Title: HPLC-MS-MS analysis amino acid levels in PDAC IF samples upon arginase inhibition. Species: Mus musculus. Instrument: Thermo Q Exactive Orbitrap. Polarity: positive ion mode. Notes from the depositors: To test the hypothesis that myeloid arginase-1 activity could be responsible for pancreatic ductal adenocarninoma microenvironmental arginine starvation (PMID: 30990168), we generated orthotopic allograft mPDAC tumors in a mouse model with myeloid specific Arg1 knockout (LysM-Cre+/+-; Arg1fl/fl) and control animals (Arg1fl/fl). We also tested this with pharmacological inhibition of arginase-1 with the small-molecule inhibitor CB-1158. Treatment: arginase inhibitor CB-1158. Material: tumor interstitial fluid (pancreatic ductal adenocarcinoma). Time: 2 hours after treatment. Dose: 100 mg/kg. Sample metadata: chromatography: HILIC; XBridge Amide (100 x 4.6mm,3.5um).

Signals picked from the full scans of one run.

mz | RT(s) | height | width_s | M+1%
346.873 | 547 | 7.3e4 | 10 | -
339.034 | 549 | 6.8e5 | 9 | -
437.011 | 549 | 5.0e5 | 9 | -
152.022 | 549 | 2.4e5 | 27 | -
138.933 | 549 | 2.2e5 | 14 | -
208.013 | 549 | 2.1e5 | 16 | -
358.853 | 549 | 2.0e5 | 7 | -
212.870 | 549 | 1.9e5 | 13 | -
212.852 | 549 | 1.7e5 | 9 | -
182.888 | 549 | 1.6e5 | 13 | -
361.940 | 549 | 1.6e5 | 6 | -
263.964 | 549 | 1.3e5 | 9 | -
306.938 | 549 | 1.2e5 | 9 | -
439.008 | 549 | 1.2e5 | 6 | -
236.041 | 549 | 1.1e5 | 16 | -
184.885 | 549 | 9.5e4 | 9 | -
308.117 | 549 | 9.4e4 | 17 | -
292.875 | 550 | 8.2e5 | 7 | -
356.855 | 550 | 5.5e5 | 7 | -
320.915 | 550 | 5.4e5 | 9 | -
294.873 | 550 | 4.9e5 | 7 | -
418.892 | 550 | 4.4e5 | 7 | -
400.881 | 550 | 4.0e5 | 7 | -
318.899 | 550 | 3.0e5 | 7 | -
346.930 | 550 | 2.7e5 | 7 | -
390.852 | 550 | 2.6e5 | 6 | -
165.987 | 550 | 2.5e5 | 10 | -
169.994 | 550 | 2.5e5 | 10 | -
421.037 | 550 | 2.2e5 | 6 | -
192.998 | 550 | 1.7e5 | 9 | -
191.982 | 550 | 1.6e5 | 16 | -
454.831 | 550 | 1.5e5 | 6 | -
368.891 | 550 | 1.5e5 | 7 | -
194.966 | 550 | 1.5e5 | 9 | -
370.051 | 550 | 1.2e5 | 11 | -
276.119 | 550 | 1.1e5 | 7 | -
121.016 | 550 | 1.0e5 | 20 | -
243.055 | 550 | 1.0e5 | 17 | -
79.229 | 550 | 9.7e4 | 6 | -
232.922 | 550 | 8.6e4 | 6 | -
278.862 | 550 | 7.7e4 | 7 | -
340.881 | 552 | 8.5e5 | 7 | -
204.927 | 552 | 7.9e5 | 10 | -
136.947 | 552 | 6.4e5 | 14 | -
232.958 | 552 | 6.3e5 | 10 | -
463.081 | 552 | 5.9e5 | 9 | -
384.907 | 552 | 5.2e5 | 7 | -
162.899 | 552 | 4.4e5 | 9 | -
222.939 | 552 | 4.0e5 | 10 | -
225.025 | 552 | 4.0e5 | 9 | -
270.914 | 552 | 3.8e5 | 9 | -
248.953 | 552 | 3.7e5 | 7 | -
304.902 | 552 | 3.6e5 | 9 | -
374.878 | 552 | 3.4e5 | 4 | -
302.926 | 552 | 3.1e5 | 7 | -
365.105 | 552 | 2.8e5 | 9 | -
216.014 | 552 | 2.6e5 | 9 | -
482.885 | 552 | 2.6e5 | 6 | -
402.918 | 552 | 2.6e5 | 6 | -
438.857 | 552 | 2.5e5 | 6 | -
268.899 | 552 | 2.3e5 | 7 | -
342.878 | 552 | 2.0e5 | 6 | -
194.898 | 552 | 1.9e5 | 7 | -
408.007 | 552 | 1.5e5 | 6 | -
323.002 | 552 | 1.4e5 | 9 | -
276.901 | 553 | 8.4e5 | 9 | -
78.956 | 553 | 7.7e5 | 10 | -
96.922 | 553 | 6.6e5 | 14 | -
225.083 | 553 | 4.7e5 | 10 | -
106.950 | 553 | 4.3e5 | 14 | -
230.943 | 553 | 4.1e5 | 9 | -
202.958 | 553 | 4.0e5 | 10 | -
149.993 | 553 | 3.3e5 | 10 | -
254.940 | 553 | 3.3e5 | 9 | -
323.059 | 553 | 3.3e5 | 7 | -
330.956 | 553 | 3.3e5 | 7 | -
466.910 | 553 | 2.9e5 | 7 | -
304.941 | 553 | 2.8e5 | 10 | -
422.884 | 553 | 2.7e5 | 6 | -
288.928 | 553 | 2.3e5 | 7 | -
98.919 | 553 | 2.3e5 | 16 | -
135.977 | 553 | 2.2e5 | 10 | -
122.945 | 553 | 2.2e5 | 9 | -
352.917 | 553 | 2.0e5 | 7 | -
278.955 | 553 | 1.9e5 | 10 | -
75.057 | 553 | 1.8e5 | 39 | -
290.964 | 553 | 1.7e5 | 10 | -
86.909 | 553 | 1.6e5 | 24 | -
376.875 | 553 | 1.4e5 | 7 | -
152.975 | 553 | 1.4e5 | 11 | -
75.235 | 553 | 1.2e5 | 7 | -
192.039 | 553 | 1.2e5 | 10 | -
154.020 | 553 | 1.1e5 | 13 | -
206.925 | 553 | 1.0e5 | 6 | -
370.931 | 553 | 8.9e4 | 6 | -
368.933 | 555 | 6.3e5 | 10 | -
84.911 | 555 | 4.4e5 | 26 | -
406.909 | 555 | 4.4e5 | 9 | -
278.899 | 555 | 4.2e5 | 7 | -
450.936 | 555 | 3.9e5 | 9 | -
447.108 | 555 | 3.3e5 | 10 | -
187.070 | 555 | 3.3e5 | 13 | -
440.907 | 555 | 2.9e5 | 11 | -
252.925 | 555 | 2.7e5 | 9 | -
178.059 | 555 | 2.6e5 | 14 | -
358.904 | 555 | 2.5e5 | 9 | -
488.913 | 555 | 2.1e5 | 6 | -
336.943 | 555 | 1.6e5 | 10 | -
146.925 | 555 | 1.5e5 | 10 | -
412.959 | 555 | 1.5e5 | 6 | -
326.905 | 555 | 1.4e5 | 6 | -
163.991 | 555 | 1.2e5 | 11 | -
307.086 | 555 | 1.2e5 | 13 | -
150.014 | 555 | 1.1e5 | 11 | -
307.028 | 555 | 1.1e5 | 7 | -
231.996 | 555 | 9.7e4 | 7 | -
180.987 | 556 | 7.7e5 | 13 | -
232.979 | 556 | 3.9e5 | 13 | -
178.925 | 556 | 1.9e5 | 14 | -
188.953 | 557 | 6.1e5 | 14 | -
314.982 | 557 | 6.0e5 | 13 | -
216.984 | 557 | 4.2e5 | 13 | -
214.969 | 557 | 3.8e5 | 11 | -
120.962 | 557 | 3.6e5 | 13 | -
146.012 | 557 | 2.4e5 | 8 | -
274.990 | 557 | 2.2e5 | 23 | -
265.111 | 557 | 2.2e5 | 26 | -
120.960 | 557 | 1.3e5 | 14 | -
260.928 | 559 | 9.2e5 | 17 | -
104.997 | 559 | 6.3e5 | 6 | -
104.986 | 559 | 5.2e5 | 24 | -
342.930 | 559 | 4.8e5 | 13 | -
424.933 | 559 | 3.8e5 | 10 | -
262.925 | 559 | 3.7e5 | 14 | -
200.041 | 559 | 3.4e5 | 23 | -
396.985 | 559 | 2.8e5 | 8 | -
104.952 | 559 | 2.6e5 | 11 | -
71.242 | 559 | 2.3e5 | 15 | -
286.952 | 559 | 2.1e5 | 10 | -
320.969 | 559 | 1.9e5 | 10 | -
426.931 | 559 | 1.4e5 | 7 | -
478.988 | 559 | 1.4e5 | 17 | -
356.993 | 559 | 1.3e5 | 14 | -
369.005 | 559 | 1.1e5 | 9 | -
310.931 | 559 | 1.1e5 | 6 | -
174.014 | 559 | 1.0e5 | 58 | -
121.016 | 559 | 9.2e4 | 7 | -
91.742 | 559 | 8.8e4 | 11 | -
434.962 | 560 | 6.6e5 | 10 | -
238.966 | 560 | 2.5e5 | 23 | -
296.971 | 560 | 1.5e5 | 23 | -
202.950 | 560 | 8.6e4 | 8 | -
67.248 | 562 | 4.2e5 | 10 | -
105.004 | 562 | 3.2e5 | 13 | -
186.965 | 562 | 3.1e5 | 10 | -
104.979 | 562 | 2.8e5 | 9 | -
209.052 | 562 | 2.8e5 | 14 | -
236.951 | 562 | 1.7e5 | 17 | -
190.002 | 562 | 1.7e5 | 18 | -
351.036 | 562 | 1.6e5 | 14 | -
256.987 | 562 | 1.4e5 | 11 | -
318.954 | 562 | 1.3e5 | 10 | -
138.026 | 562 | 7.3e4 | 11 | -
200.975 | 563 | 1.1e5 | 10 | -
104.987 | 565 | 8.6e5 | 21 | -
187.011 | 565 | 3.0e5 | 16 | -
142.938 | 565 | 2.2e5 | 11 | -
164.920 | 566 | 5.8e5 | 10 | -
104.980 | 566 | 5.1e5 | 13 | -
246.923 | 566 | 4.3e5 | 14 | -
268.948 | 566 | 3.9e5 | 27 | -
328.926 | 566 | 3.6e5 | 11 | -
146.024 | 566 | 2.8e5 | 41 | -
105.046 | 566 | 2.1e5 | 31 | -
410.929 | 566 | 2.1e5 | 11 | -
284.993 | 566 | 1.9e5 | 14 | -
176.029 | 566 | 1.8e5 | 27 | -
258.069 | 566 | 1.3e5 | 26 | -
351.245 | 566 | 1.0e5 | 8 | -
76.479 | 566 | 7.9e4 | 14 | -
381.011 | 567 | 5.1e5 | 48 | -
268.974 | 567 | 4.0e5 | 51 | -
162.050 | 567 | 2.9e5 | 52 | -
285.056 | 567 | 2.7e5 | 13 | -
269.053 | 567 | 2.3e5 | 41 | -
354.008 | 567 | 2.2e5 | 34 | -
108.250 | 567 | 1.8e5 | 48 | -
119.089 | 567 | 1.6e5 | 11 | -
123.003 | 567 | 1.5e5 | 54 | -
183.965 | 567 | 1.4e5 | 8 | -
183.083 | 567 | 1.4e5 | 38 | -
225.034 | 567 | 1.3e5 | 10 | -
344.927 | 567 | 1.1e5 | 33 | -
62.486 | 567 | 8.2e4 | 14 | -
67.042 | 567 | 7.5e4 | 13 | -
246.951 | 569 | 7.7e5 | 55 | -
134.019 | 569 | 6.1e5 | 55 | -
146.013 | 569 | 3.8e5 | 24 | -
187.020 | 569 | 3.1e5 | 16 | -
147.016 | 569 | 2.1e5 | 44 | -
149.018 | 569 | 1.8e5 | 40 | -
402.972 | 569 | 1.1e5 | 14 | -
119.058 | 569 | 9.5e4 | 48 | -
89.968 | 569 | 9.3e4 | 10 | -
82.048 | 569 | 8.5e4 | 11 | -
64.002 | 569 | 8.2e4 | 47 | -
228.983 | 570 | 2.6e5 | 50 | -
136.048 | 570 | 2.6e5 | 20 | -
188.193 | 570 | 1.7e5 | 17 | -
291.054 | 570 | 9.4e4 | 19 | -
105.495 | 570 | 9.0e4 | 13 | -
351.023 | 572 | 7.3e5 | 48 | -
433.034 | 572 | 5.4e5 | 48 | -
62.982 | 572 | 4.6e5 | 18 | -
65.013 | 572 | 3.4e5 | 54 | -
272.006 | 572 | 2.7e5 | 51 | -
492.959 | 572 | 2.5e5 | 17 | -
87.749 | 572 | 2.5e5 | 50 | -
284.009 | 572 | 1.7e5 | 44 | -
350.760 | 572 | 1.2e5 | 51 | -
327.959 | 572 | 1.0e5 | 7 | -
62.486 | 572 | 9.3e4 | 16 | -
120.003 | 573 | 3.1e5 | 31 | -
216.022 | 573 | 2.0e5 | 44 | -
463.014 | 574 | 3.5e5 | 45 | -
229.025 | 574 | 3.2e5 | 27 | -
268.970 | 574 | 2.7e5 | 40 | -
187.064 | 574 | 2.0e5 | 28 | -
269.117 | 574 | 1.7e5 | 21 | -
217.005 | 576 | 8.1e5 | 52 | -
351.018 | 576 | 7.9e5 | 48 | -
67.248 | 576 | 5.1e5 | 16 | -
186.903 | 576 | 3.4e5 | 7 | -
186.972 | 576 | 2.6e5 | 26 | -
78.031 | 576 | 2.4e5 | 34 | -
245.958 | 576 | 1.3e5 | 48 | -
173.983 | 576 | 1.1e5 | 10 | -
76.479 | 576 | 7.7e4 | 7 | -
162.951 | 577 | 7.5e5 | 61 | -
187.009 | 577 | 4.1e5 | 57 | -
186.979 | 577 | 3.4e5 | 47 | -
268.952 | 577 | 2.2e5 | 24 | -
185.809 | 577 | 1.1e5 | 13 | -
186.957 | 577 | 1.0e5 | 17 | -
186.967 | 579 | 4.7e5 | 24 | -
269.022 | 579 | 4.3e5 | 48 | -
136.006 | 579 | 1.6e5 | 50 | -
91.972 | 579 | 7.7e4 | 11 | -
104.999 | 580 | 3.4e5 | 27 | -
176.066 | 580 | 3.1e5 | 51 | -
206.039 | 580 | 2.6e5 | 18 | -
229.140 | 580 | 2.4e5 | 49 | -
298.024 | 580 | 1.9e5 | 25 | -
269.018 | 581 | 6.8e5 | 48 | -
186.981 | 581 | 5.7e5 | 45 | -
187.087 | 581 | 4.2e5 | 11 | -
269.048 | 581 | 3.2e5 | 17 | -
351.030 | 581 | 3.1e5 | 20 | -
269.158 | 581 | 3.0e5 | 19 | -
433.043 | 581 | 2.1e5 | 13 | -
245.233 | 581 | 1.4e5 | 14 | -
199.180 | 581 | 9.9e4 | 10 | -
186.974 | 583 | 1.8e5 | 11 | -
62.982 | 584 | 6.4e5 | 13 | -
269.030 | 584 | 1.8e5 | 13 | -
63.997 | 584 | 1.6e5 | 57 | -
202.006 | 584 | 1.1e5 | 28 | -
146.025 | 586 | 3.2e5 | 47 | -
164.029 | 586 | 2.4e5 | 23 | -
186.925 | 586 | 1.7e5 | 50 | -
146.026 | 586 | 1.4e5 | 14 | -
166.017 | 587 | 1.9e5 | 52 | -
490.962 | 589 | 6.7e5 | 48 | -
187.024 | 589 | 4.9e5 | 31 | -
146.013 | 589 | 3.9e5 | 35 | -
187.045 | 589 | 3.3e5 | 48 | -
75.057 | 589 | 3.2e5 | 28 | -
106.039 | 589 | 2.6e5 | 58 | -
160.034 | 589 | 2.4e5 | 44 | -
419.991 | 589 | 1.7e5 | 31 | -
138.026 | 589 | 9.7e4 | 17 | -
145.998 | 589 | 8.0e4 | 30 | -
76.479 | 589 | 6.9e4 | 11 | -
187.090 | 590 | 4.2e5 | 10 | -
105.032 | 590 | 4.1e5 | 18 | -
410.956 | 590 | 3.1e5 | 45 | -
132.003 | 590 | 2.7e5 | 41 | -
280.092 | 590 | 2.5e5 | 13 | -
64.977 | 590 | 7.8e4 | 25 | -
328.953 | 591 | 3.3e5 | 55 | -
269.162 | 591 | 3.2e5 | 40 | -
146.011 | 591 | 1.6e5 | 27 | -
178.993 | 591 | 1.4e5 | 46 | -
380.028 | 591 | 8.5e4 | 23 | -
97.076 | 591 | 5.3e4 | 13 | -
164.948 | 593 | 2.8e5 | 55 | -
350.965 | 593 | 1.1e5 | 10 | -
158.165 | 593 | 1.0e5 | 19 | -
378.068 | 593 | 7.4e4 | 14 | -
262.906 | 593 | 6.5e4 | 11 | -
105.001 | 594 | 1.9e5 | 16 | -
269.034 | 594 | 1.7e5 | 34 | -
167.058 | 594 | 8.3e4 | 14 | -
86.060 | 594 | 8.0e4 | 16 | -
104.980 | 596 | 4.3e5 | 17 | -
186.901 | 596 | 3.8e5 | 23 | -
104.953 | 596 | 3.5e5 | 38 | -
146.014 | 596 | 2.7e5 | 28 | -
148.023 | 596 | 2.4e5 | 50 | -
105.012 | 596 | 1.0e5 | 31 | -
433.331 | 596 | 9.4e4 | 11 | -
268.947 | 597 | 3.1e5 | 14 | -
188.192 | 597 | 1.3e5 | 7 | -
269.164 | 597 | 1.2e5 | 16 | -
271.973 | 597 | 1.0e5 | 24 | -
104.493 | 597 | 9.0e4 | 14 | -
105.495 | 597 | 8.7e4 | 9 | -
200.975 | 597 | 7.4e4 | 29 | -
409.963 | 599 | 1.2e5 | 16 | -
212.972 | 599 | 1.0e5 | 28 | -
269.119 | 599 | 1.0e5 | 13 | -
284.993 | 600 | 1.4e5 | 18 | -
268.879 | 600 | 1.1e5 | 20 | -
350.978 | 601 | 5.0e5 | 14 | -
269.157 | 601 | 2.3e5 | 17 | -
121.974 | 601 | 2.2e5 | 67 | -
469.327 | 601 | 1.1e5 | 52 | -
244.052 | 601 | 1.1e5 | 17 | -
228.992 | 601 | 1.1e5 | 23 | -
62.486 | 601 | 8.8e4 | 26 | -
376.341 | 601 | 7.7e4 | 63 | -
86.909 | 601 | 7.0e4 | 14 | -
89.968 | 601 | 6.0e4 | 14 | -
67.248 | 603 | 3.7e5 | 10 | -
144.985 | 603 | 2.7e5 | 27 | -
268.966 | 603 | 2.2e5 | 17 | -
419.992 | 603 | 1.6e5 | 10 | -
314.991 | 603 | 9.9e4 | 20 | -
271.981 | 603 | 9.0e4 | 13 | -
466.950 | 603 | 8.5e4 | 23 | -
387.002 | 603 | 6.2e4 | 13 | -
146.025 | 604 | 2.9e5 | 10 | -
450.958 | 604 | 1.2e5 | 16 | -
183.083 | 604 | 1.1e5 | 11 | -
492.941 | 606 | 2.6e5 | 26 | -
485.985 | 606 | 2.4e5 | 45 | -
306.953 | 606 | 2.2e5 | 27 | -
129.957 | 606 | 1.6e5 | 34 | -
64.023 | 606 | 1.2e5 | 17 | -
278.944 | 606 | 1.0e5 | 10 | -
64.018 | 607 | 4.3e5 | 10 | -
64.017 | 607 | 3.7e5 | 10 | -
136.048 | 607 | 2.9e5 | 40 | -
350.918 | 607 | 2.9e5 | 20 | -
104.999 | 607 | 2.8e5 | 11 | -
187.012 | 607 | 2.7e5 | 13 | -
472.996 | 607 | 1.8e5 | 33 | -
232.980 | 607 | 1.0e5 | 16 | -
434.984 | 608 | 4.9e5 | 30 | -
267.993 | 608 | 2.9e5 | 16 | -
390.993 | 608 | 2.3e5 | 26 | -
105.032 | 608 | 2.0e5 | 21 | -
104.008 | 608 | 1.9e5 | 38 | -
186.963 | 608 | 1.7e5 | 8 | -
458.944 | 608 | 1.5e5 | 17 | -
247.004 | 608 | 1.4e5 | 45 | -
436.962 | 608 | 1.0e5 | 11 | -
432.920 | 608 | 9.3e4 | 14 | -
371.978 | 610 | 5.6e5 | 11 | -
246.933 | 610 | 5.5e5 | 27 | -
328.935 | 610 | 4.9e5 | 24 | -
410.939 | 610 | 3.4e5 | 16 | -
453.981 | 610 | 3.2e5 | 10 | -
472.939 | 610 | 2.6e5 | 14 | -
305.000 | 610 | 1.6e5 | 26 | -
414.954 | 610 | 1.0e5 | 14 | -
271.027 | 610 | 9.9e4 | 13 | -
304.007 | 610 | 8.7e4 | 16 | -
344.927 | 610 | 6.0e4 | 8 | -
274.990 | 610 | 5.5e4 | 22 | -
289.975 | 611 | 6.6e5 | 11 | -
390.936 | 611 | 6.1e5 | 21 | -
332.951 | 611 | 2.8e5 | 10 | -
147.998 | 611 | 2.5e5 | 26 | -
283.018 | 611 | 1.5e5 | 17 | -
398.923 | 611 | 1.5e5 | 14 | -
293.008 | 611 | 1.3e5 | 20 | -
366.950 | 611 | 1.0e5 | 9 | -
130.958 | 611 | 8.9e4 | 17 | -
480.925 | 611 | 8.7e4 | 10 | -
278.063 | 611 | 7.9e4 | 16 | -
412.917 | 611 | 7.6e4 | 7 | -
210.956 | 613 | 6.9e5 | 16 | -
104.997 | 613 | 5.6e5 | 37 | -
268.915 | 613 | 5.0e5 | 13 | -
376.941 | 613 | 4.5e5 | 14 | -
426.986 | 613 | 3.5e5 | 26 | -
294.938 | 613 | 3.3e5 | 14 | -
183.974 | 613 | 3.3e5 | 27 | -
202.943 | 613 | 2.9e5 | 16 | -
